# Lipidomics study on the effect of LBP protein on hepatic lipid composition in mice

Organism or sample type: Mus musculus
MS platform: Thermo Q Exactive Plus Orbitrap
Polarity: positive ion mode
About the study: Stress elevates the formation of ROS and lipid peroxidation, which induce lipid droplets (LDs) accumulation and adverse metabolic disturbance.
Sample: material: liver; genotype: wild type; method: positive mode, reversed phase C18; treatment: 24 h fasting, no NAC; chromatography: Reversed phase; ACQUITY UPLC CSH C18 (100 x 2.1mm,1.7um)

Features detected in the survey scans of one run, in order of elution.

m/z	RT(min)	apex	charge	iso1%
750.5577	19.29	1.4e6	1	63
684.5545	19.29	1.4e6	1	45
600.5061	19.29	1.3e6	-	-
1004.8620	19.29	1.3e6	1	74
901.7217	19.29	1.3e6	-	-
648.6293	19.29	1.3e6	-	-
339.2885	19.29	1.3e6	-	-
940.8292	19.29	1.2e6	1	73
523.4498	19.29	1.2e6	-	-
225.1959	19.29	1.2e6	-	-
218.6992	19.29	1.2e6	-	-
784.5806	19.29	1.2e6	1	47
218.9436	19.29	1.2e6	-	-
866.7263	19.29	1.1e6	-	-
834.5996	19.29	1.1e6	1	56
630.6172	19.29	1.1e6	-	-
813.6881	19.29	1.1e6	1	49
992.8603	19.29	1.1e6	-	-
812.6540	19.29	1.1e6	-	-
787.6653	19.29	1.0e6	-	-
218.4399	19.29	9.7e5	-	-
301.2244	19.30	1.6e6	-	-
256.2629	19.30	1.0e6	-	-
1685.5381	19.35	1.8e6	1	130
282.2784	19.37	1.6e6	-	-
1530.4473	19.39	3.7e6	1	61
217.1067	19.41	1.0e6	-	-
1661.5378	19.43	1.5e7	1	136
1635.5204	19.43	1.1e6	1	127
1663.5532	19.57	4.9e6	1	140
1599.5123	19.57	1.4e6	-	-
1637.5391	19.59	4.1e6	1	145
1729.6035	19.59	2.0e6	1	143
865.8044	19.74	1.1e6	-	-
1731.6170	19.74	1.0e6	1	108
920.8605	19.81	2.7e6	-	-
892.8312	19.81	1.6e6	-	-
920.7682	19.86	1.8e7	1	62
870.7540	19.86	1.5e7	1	61
946.7836	19.86	1.0e7	1	66
